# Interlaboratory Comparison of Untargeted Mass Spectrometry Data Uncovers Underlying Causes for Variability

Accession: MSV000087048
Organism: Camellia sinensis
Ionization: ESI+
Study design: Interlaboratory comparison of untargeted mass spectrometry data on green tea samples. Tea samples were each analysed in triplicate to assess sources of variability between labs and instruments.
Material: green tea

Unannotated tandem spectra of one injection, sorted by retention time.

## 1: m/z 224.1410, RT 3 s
main peaks | 167.9108; 165.0555; 121.0656; 97.9705; 93.0705
other peaks | 182.9588; 168.9497; 166.0578; 165.9132; 153.9172; 141.9588; 137.9636; 119.0509; 101.9505; 91.0547; 79.0546; 60.0811; 58.0651

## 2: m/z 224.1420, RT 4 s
main peaks | 165.0548; 121.0655; 97.9690; 93.0702; 79.0547
other peaks | 182.9616; 168.9482; 167.9120; 166.0593; 153.9135; 141.9579; 138.9689; 137.9636; 122.0689; 119.0499; 113.9624; 101.9493; 58.0681

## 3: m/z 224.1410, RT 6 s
main peaks | 166.0595; 165.0557; 121.0642; 97.9690; 93.0703
other peaks | 168.9481; 167.9123; 165.9138; 141.9608; 137.9653; 136.9341; 122.0691; 119.0486; 101.9506; 91.0524; 79.0553; 60.0812; 58.0650

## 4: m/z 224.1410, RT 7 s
main peaks | 167.9126; 166.0589; 165.0558; 121.0655; 97.9691; 93.0703
other peaks | 182.9635; 165.9164; 141.9608; 141.9340; 138.9716; 137.9652; 122.0649; 119.0519; 101.9495; 91.0556; 79.0540; 60.0803

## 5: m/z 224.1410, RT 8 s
main peaks | 165.0559; 121.0657; 93.0707
other peaks | 185.8979; 167.9106; 166.0595; 165.9142; 153.9122; 141.9594; 137.9665; 122.0688; 119.0489; 113.9673; 101.9507; 97.9685; 79.0549; 60.0807; 58.0641

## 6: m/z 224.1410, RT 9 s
main peaks | 166.0585; 165.0551; 121.0658; 97.9692; 93.0704
other peaks | 185.9045; 182.9615; 167.9144; 165.9131; 153.9117; 141.9600; 138.9708; 137.9664; 122.0696; 113.9643; 101.9513; 91.0564; 79.0543

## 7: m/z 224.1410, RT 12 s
main peaks | 166.0597; 165.0555; 121.0664; 93.0706; 79.0545
other peaks | 185.9024; 182.9627; 167.9154; 167.9057; 165.9121; 153.9132; 138.9749; 137.9626; 122.0677; 119.0488; 101.9505; 97.9698; 94.0738

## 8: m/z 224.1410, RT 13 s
main peaks | 166.0581; 165.0555; 121.0655; 93.0703
other peaks | 190.9339; 185.9210; 167.9128; 165.9156; 153.9139; 141.9592; 136.9307; 122.0689; 119.0506; 101.9539; 97.9692; 79.0549; 60.0822; 58.0648

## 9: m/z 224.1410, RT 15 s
main peaks | 167.9131; 165.0548; 121.0646; 93.0705
other peaks | 185.9186; 182.9637; 166.0584; 165.9118; 153.9124; 149.9078; 141.9604; 137.9659; 119.0487; 101.9489; 97.9696; 94.0733; 91.0532; 79.0547

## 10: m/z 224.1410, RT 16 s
main peaks | 167.9118; 166.0588; 165.0553; 121.0658; 93.0706
other peaks | 182.9627; 168.9459; 165.9130; 141.9618; 138.9702; 137.9666; 136.9326; 119.0504; 101.9503; 97.9693; 79.0547; 60.0809; 58.0662

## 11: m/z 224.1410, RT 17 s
main peaks | 167.9117; 166.0582; 165.0556; 121.0655; 93.0702
other peaks | 182.9635; 169.9078; 168.9483; 165.9111; 153.9107; 138.9753; 137.9639; 122.0670; 119.0511; 97.9698; 94.0748; 91.0553; 79.0542

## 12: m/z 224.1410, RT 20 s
main peaks | 165.0561; 121.0647; 97.9694; 93.0709
other peaks | 185.8969; 182.9629; 168.9485; 167.9131; 166.0570; 153.9107; 149.9030; 141.9603; 141.9356; 138.9727; 119.0495; 101.9486; 79.0552; 60.0814

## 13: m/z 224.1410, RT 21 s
main peaks | 167.9102; 165.0557; 121.0651; 93.0705
other peaks | 168.9497; 166.9617; 166.0586; 165.9146; 141.9597; 141.9372; 138.9710; 137.9649; 122.0697; 113.9639; 101.9507; 97.9694; 79.0551; 58.0659

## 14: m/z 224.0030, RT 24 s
main peaks | 184.9606; 183.9648; 182.9629; 182.9014; 165.0549; 146.9966; 138.9741; 121.0664; 108.9634; 93.0708
other peaks | 200.9729; 166.9540; 166.0555; 154.9682; 148.9939; 144.9378; 140.9729; 139.9724

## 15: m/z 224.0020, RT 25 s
main peaks | 166.0605; 165.0558; 121.0657; 93.0706
other peaks | 183.9565; 182.9636; 182.9054; 178.0472; 166.9603; 163.9487; 150.0570; 144.9413; 142.9272; 120.0526; 118.9632; 91.0540; 90.9765; 58.0663

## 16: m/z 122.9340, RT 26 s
main peaks | 116.9719; 107.0839; 102.9272; 100.0283; 95.8959; 84.0112; 83.0154; 82.0157; 82.0091; 81.9680; 81.0209; 66.9301; 54.0501

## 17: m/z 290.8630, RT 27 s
main peaks | 259.0918; 211.0717; 208.9727; 124.9249; 122.9250
other peaks | 277.1014; 251.0397; 250.0489; 249.0440; 231.9374; 228.0892; 209.9720; 206.8829; 199.0203; 170.0416; 165.9670; 133.0588; 112.8957

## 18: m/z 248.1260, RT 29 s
main peaks | 234.0980; 232.1200; 230.1026; 216.0881; 212.0918; 202.1086; 188.0914; 182.0822; 158.0817; 128.0721; 127.0399; 116.0719; 104.0723; 102.0554; 98.0609; 97.0290; 87.0441; 86.0602

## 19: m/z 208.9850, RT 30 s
main peaks | 194.0471; 193.1026; 192.0781; 181.0924; 167.9741; 167.0812; 166.0496; 165.1055; 165.0643; 126.9506; 124.0826; 124.0395; 123.0536; 122.0610; 122.0248; 108.0475; 96.0449; 87.0472

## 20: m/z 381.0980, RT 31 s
main peaks | 297.1432; 297.1085; 219.0272; 201.0166

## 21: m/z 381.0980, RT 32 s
main peaks | 244.9569; 219.0263; 201.0155; 150.9521

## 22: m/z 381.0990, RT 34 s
main peaks | 262.9665; 244.9555; 219.0262; 201.0175

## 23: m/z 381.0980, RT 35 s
main peaks | 300.8463; 298.8341; 252.8266; 247.0356; 244.9537; 219.0281; 201.9533; 201.0174; 150.9516

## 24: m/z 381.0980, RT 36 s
main peaks | 300.8452; 298.8345; 260.9839; 252.8351; 252.8203; 242.9960; 219.0282; 215.9737; 209.9657; 201.9552; 201.0155; 171.9834; 150.9549

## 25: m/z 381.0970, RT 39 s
main peaks | 344.8451; 298.8368; 293.9816; 284.9925; 272.9770; 252.8243; 241.9213; 221.9633; 219.0339; 219.0232; 215.9702; 201.9622; 201.9512; 201.0179; 193.9705; 150.9508; 145.0631; 135.9266

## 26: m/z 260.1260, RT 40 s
main peaks | 243.1047; 242.1033; 232.1176; 214.1070; 136.9322; 128.0715; 116.0719; 98.9847
other peaks | 213.9122; 198.1141; 196.0945; 181.9705; 163.9587; 162.9495; 150.9534; 134.9557; 133.9482; 85.0287

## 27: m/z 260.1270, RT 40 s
main peaks | 243.1053; 242.1022; 232.1183; 214.1088; 163.9602; 128.0709; 116.0711
other peaks | 215.1114; 196.0977; 181.9678; 180.9469; 162.9506; 150.9541; 136.9310; 134.9570; 133.9497; 98.9856; 85.0280

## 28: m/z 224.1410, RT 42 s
main peaks | 165.0551; 121.0652; 93.0704
other peaks | 166.0576; 153.9143; 150.9501; 146.9971; 122.0687; 119.0494; 94.0738; 91.0530; 79.0547; 58.0658

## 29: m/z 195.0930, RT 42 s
main peaks | 181.1333; 138.0674; 134.9556; 133.9489; 118.9247; 100.0759
other peaks | 179.0042; 164.1069; 155.9720; 154.9684; 139.0690; 138.9668; 136.9315; 136.1157; 114.9479; 113.9648; 113.9396; 106.9989

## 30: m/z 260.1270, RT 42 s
main peaks | 245.1219; 244.1184; 234.1346; 217.1265; 216.1239; 198.1129; 196.0979; 130.0867; 127.0403; 118.0871; 72.0810
other peaks | 242.1029; 161.0703; 150.0924; 143.0586; 102.0914; 97.0291; 84.0808

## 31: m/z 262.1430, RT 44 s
main peaks | 245.1219; 244.1187; 234.1334; 217.1254; 216.1238; 198.1124; 130.0872; 127.0408; 118.0871; 72.0810
other peaks | 248.1136; 196.0958; 161.0692; 150.0907; 143.0588; 102.0919; 97.0298; 84.0817

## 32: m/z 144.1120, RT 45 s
main peaks | 84.0815; 70.0651
other peaks | 114.9868; 85.0842

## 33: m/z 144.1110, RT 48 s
main peaks | 84.0817; 70.0663
other peaks | 134.9197; 123.9869; 117.0019; 116.0050; 114.9848; 105.9809; 105.9593; 104.9521; 103.9551; 102.0138; 98.0967; 98.0611; 96.9614; 88.0389; 85.0838; 79.0206

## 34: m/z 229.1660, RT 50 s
main peaks | 212.1301; 212.0943; 194.0800; 189.9359; 180.9449; 172.9529; 171.9480; 169.9071; 150.9527; 143.0900; 142.0864; 128.1083; 126.9719; 126.0918; 110.9748; 98.0973; 98.0611; 70.0649

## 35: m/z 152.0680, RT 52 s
main peaks | 136.0142; 135.0307; 113.9643; 110.0359; 84.0812; 72.9369
other peaks | 138.0932; 137.0232; 136.0319; 114.9642; 111.9853; 111.9704; 109.0515; 99.0077

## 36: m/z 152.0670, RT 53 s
main peaks | 136.0745; 135.0307; 113.9640; 110.0370; 84.0807; 72.9379
other peaks | 137.0823; 137.0262; 136.0356; 136.0200; 132.9518; 127.0382; 114.9656; 111.9862; 111.9694; 109.0297; 99.0088; 79.0203

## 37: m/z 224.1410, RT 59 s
main peaks | 182.0819; 166.0612; 165.0562; 121.0657; 93.0709; 84.0816
other peaks | 195.1500; 183.0855; 180.0662; 172.0225; 167.0686; 154.0865; 146.9953; 140.0718; 139.0413; 136.0766; 97.9675; 79.0542

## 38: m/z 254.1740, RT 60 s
main peaks | 196.1168; 195.1137; 194.1293
other peaks | 237.1347; 167.1191

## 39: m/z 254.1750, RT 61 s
main peaks | 196.1167; 195.1136; 194.1302
other peaks | 237.1350; 167.1191

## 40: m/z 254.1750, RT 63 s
main peaks | 196.1161; 195.1131; 194.1297
other peaks | 237.1344; 179.9641; 178.9459; 167.1192; 134.9579

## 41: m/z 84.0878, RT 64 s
main peaks | 72.8372; 70.2048; 69.2996; 61.4471

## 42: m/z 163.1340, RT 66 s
main peaks | 150.9510; 149.9421; 146.0967; 134.0971; 131.0729; 130.0672; 124.9575; 120.0816; 118.0647; 114.9870; 105.9834; 94.0656; 92.0508; 84.9602
other peaks | 144.0813; 117.0577; 91.0530; 79.0219

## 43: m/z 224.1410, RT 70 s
main peaks | 178.0873; 178.0690; 177.0557; 167.0692; 166.0613; 165.0555; 132.0815; 121.0651; 97.9692; 93.0708; 79.0549
other peaks | 209.1290; 195.1494; 182.0828; 181.1001; 137.9647; 119.0509; 113.9632

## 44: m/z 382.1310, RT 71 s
main peaks | 339.1273; 338.1238; 292.1191; 223.0611; 217.0154; 191.0340; 163.0392; 116.0713
other peaks | 336.1110; 293.1196; 269.0649; 264.9224; 224.0639; 192.0410; 164.0397; 117.0729; 114.0560; 70.0653

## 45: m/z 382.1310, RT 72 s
main peaks | 339.1260; 338.1231; 292.1183; 223.0605; 191.0341; 163.0388; 116.0711
other peaks | 350.0891; 336.1080; 304.9985; 293.1241; 264.9167; 249.0379; 224.0637; 217.0125; 192.0381; 117.0744; 70.0647

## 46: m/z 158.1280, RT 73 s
main peaks | 84.0816
other peaks | 117.9355; 106.9993; 97.9705; 96.9614; 85.0844

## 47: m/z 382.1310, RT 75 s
main peaks | 339.1262; 338.1232; 292.1185; 223.0610; 191.0347; 163.0393; 116.0714
other peaks | 340.1324; 336.1082; 293.1183; 249.0413; 224.0636; 217.0128; 193.0471; 192.0363; 117.0751; 114.0562; 70.0656

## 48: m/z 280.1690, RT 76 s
main peaks | 263.1465; 262.1442; 194.0900; 193.0860; 175.0768; 130.0868; 70.0653
other peaks | 264.1243; 207.9687; 197.8999; 195.0999; 166.9439; 161.0604; 151.0770; 131.0882; 116.0728

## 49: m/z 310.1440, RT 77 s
main peaks | 293.1212; 292.1177; 265.1268; 264.1231; 246.1140; 244.0975; 178.0875; 166.0870; 132.0818; 127.0402; 120.0812
other peaks | 282.1324; 202.0867; 167.0899; 161.0685; 144.0825; 143.0586; 97.0283

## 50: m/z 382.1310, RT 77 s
main peaks | 339.1268; 338.1243; 292.1188; 223.0603; 191.0347; 163.0402; 116.0714
other peaks | 350.0894; 336.1077; 293.1209; 224.0651; 218.0169; 217.0131; 192.0368; 164.0412; 117.0737; 114.0565; 70.0661

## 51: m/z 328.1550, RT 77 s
main peaks | 311.1320; 310.1294; 293.1213; 292.1184; 264.1234; 178.0868; 166.0867; 120.0814
other peaks | 312.1329; 282.1350; 265.1259; 246.1141; 244.0966; 167.0909; 161.0675; 132.0820; 127.0406; 97.0294

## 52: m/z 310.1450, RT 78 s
main peaks | 293.1225; 292.1185; 265.1267; 264.1232; 246.1128; 244.0984; 178.0872; 166.0877; 132.0820; 120.0820
other peaks | 282.1335; 266.1036; 198.0910; 162.0923; 161.0687; 143.0577; 127.0385; 97.0289

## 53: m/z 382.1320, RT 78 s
main peaks | 339.1270; 338.1236; 292.1192; 223.0601; 191.0343; 163.0398; 116.0716
other peaks | 340.1281; 336.1104; 293.1216; 249.0395; 217.0128; 192.0393; 164.0432; 117.0746; 114.0588; 114.0505; 70.0652

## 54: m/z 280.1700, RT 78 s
main peaks | 263.1473; 262.1439; 194.0906; 193.0864; 175.0766; 130.0868; 70.0655
other peaks | 264.1237; 262.1084; 238.9832; 218.1181; 200.9610; 161.0603; 151.0740; 143.0495; 128.0744; 114.0557; 84.0829

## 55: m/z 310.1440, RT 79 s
main peaks | 294.1012; 293.1218; 292.1184; 266.1028; 265.1260; 264.1237; 246.1125; 244.0971; 231.0660; 178.0861; 166.0875; 149.0213; 132.0820; 120.0813
other peaks | 203.0712; 143.0580; 127.0395; 97.0284

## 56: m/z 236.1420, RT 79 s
main peaks | 70.0655
other peaks | 193.9312; 175.9191; 136.9318; 133.9496; 118.9262; 71.0688

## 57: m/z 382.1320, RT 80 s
main peaks | 339.1277; 338.1241; 292.1196; 223.0592; 191.0349; 163.0401; 116.0712
other peaks | 350.0896; 340.1246; 336.1075; 293.1216; 224.0630; 217.0109; 192.0393; 135.0431; 117.0747; 114.0540; 70.0654

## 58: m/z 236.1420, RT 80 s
main peaks | 70.0650
other peaks | 193.9292; 152.9039; 136.9331; 133.9499; 118.9246; 71.0692

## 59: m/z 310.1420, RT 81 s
main peaks | 294.0997; 293.1225; 292.1196; 266.1029; 265.1293; 264.1244; 246.1129; 244.0978; 203.0723; 185.0445; 178.0883; 166.0871; 149.0228; 132.0810; 120.0818; 97.0279
other peaks | 231.0667; 127.0423

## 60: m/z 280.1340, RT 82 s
main peaks | 262.1440; 236.1284; 218.1181; 193.0870; 156.0666; 130.0871; 107.0497; 70.0656
other peaks | 263.1460; 219.1206; 201.0909; 200.1086; 194.0895; 190.1252; 175.0770; 114.0560; 94.0654; 71.0683

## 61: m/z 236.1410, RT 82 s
main peaks | 218.1168; 195.9315; 193.9308; 177.0561; 152.9028; 136.9321; 133.9502; 118.9253; 107.0489; 70.0658
other peaks | 219.1146; 219.0653; 198.9680; 180.9569; 175.9209; 153.9118; 94.0660; 71.0680

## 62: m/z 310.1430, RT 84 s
main peaks | 294.1014; 293.1635; 292.1164; 266.1032; 264.1199; 249.8716; 246.1112; 244.0972; 231.0685; 230.9220; 201.1265; 185.0425; 180.1022; 178.0859; 166.0853; 130.0872; 120.0817; 84.0802

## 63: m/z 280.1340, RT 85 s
main peaks | 262.1444; 236.1291; 218.1177; 193.0865; 136.0635; 130.0872; 107.0496; 70.0653
other peaks | 263.1478; 219.1209; 200.1086; 194.0904; 156.0673; 138.0562; 136.0780; 114.0555; 94.0653; 71.0676

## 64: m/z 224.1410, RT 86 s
main peaks | 208.0615; 182.0810; 180.0659; 178.0742; 165.0560; 162.0553; 152.0717; 139.0016; 136.0760; 121.0664; 93.0710; 70.0656
other peaks | 183.0845; 181.0687; 166.0608; 154.0882; 151.0397; 97.9689

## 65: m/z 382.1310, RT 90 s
main peaks | 339.1285; 338.1242; 292.1181; 223.0603; 191.0343; 163.0397; 116.0715
other peaks | 350.0872; 336.1091; 293.1201; 269.0610; 224.0613; 217.0133; 193.0500; 192.0377; 117.0755; 114.0554; 70.0652

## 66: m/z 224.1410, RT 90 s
main peaks | 182.0806; 180.0668; 165.0558; 121.0659; 93.0702
other peaks | 208.0626; 207.0656; 182.9611; 175.0391; 166.0597; 152.0732; 141.9590; 137.9638; 136.0767; 101.9522; 97.9699; 79.0551; 58.0645

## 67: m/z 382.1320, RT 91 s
main peaks | 339.1270; 338.1237; 292.1186; 223.0607; 191.0343; 163.0399; 116.0714
other peaks | 340.1296; 336.1078; 293.1210; 269.0674; 224.0630; 217.0134; 193.0485; 192.0379; 117.0745; 114.0545; 70.0649

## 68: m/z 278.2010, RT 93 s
main peaks | 262.1437; 236.0899; 195.9317; 194.0878; 193.0863; 175.0758; 130.0871; 114.0562; 70.0653
other peaks | 263.1555; 263.1407; 263.1159; 234.1184; 220.9215; 197.9011; 153.9131; 115.0583; 107.0519

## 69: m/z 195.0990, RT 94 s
main peaks | 178.1230; 138.0665; 135.0457; 133.9473; 133.1019; 118.9244; 113.9645; 105.0702; 72.9372
other peaks | 150.1285; 139.0684; 136.9317; 134.9543; 114.9491; 113.9434; 110.0706; 91.0553; 84.0819

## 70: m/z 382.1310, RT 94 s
main peaks | 339.1263; 338.1233; 292.1205; 223.0615; 191.0354; 163.0391; 116.0714
other peaks | 336.1010; 295.0259; 293.1226; 278.9349; 225.0691; 224.0654; 217.0145; 192.0363; 117.0732; 114.0560; 70.0654

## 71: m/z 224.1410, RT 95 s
main peaks | 166.0567; 165.0557; 121.0654; 97.9689; 93.0708
other peaks | 208.0596; 207.0683; 195.0671; 182.9632; 182.0788; 180.0642; 167.0652; 142.9771; 141.9597; 141.9387; 119.0498; 101.9501; 79.0548

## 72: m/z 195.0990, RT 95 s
main peaks | 178.1230; 150.1285; 140.0482; 138.0668; 135.0453; 133.9496; 133.1025; 114.9489; 113.9647; 105.0708; 91.0551; 72.9369
other peaks | 155.0697; 139.0716; 136.9304; 123.0456; 118.9238; 110.0717

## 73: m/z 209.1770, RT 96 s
main peaks | 192.1387; 169.9064; 167.0718; 127.0951; 126.0922; 84.0808
other peaks | 193.9303; 175.9201; 168.9182; 167.9542; 165.1062; 152.9044; 149.9429; 149.0613; 134.9199; 128.9539; 126.9482; 96.9598

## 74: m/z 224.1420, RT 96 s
main peaks | 166.0600; 165.0553; 121.0650; 97.9684; 93.0711; 79.0552
other peaks | 208.0645; 207.1525; 195.0658; 182.0805; 180.0667; 177.1014; 141.9591; 119.0501; 101.9513; 91.0555; 84.0820; 58.0660
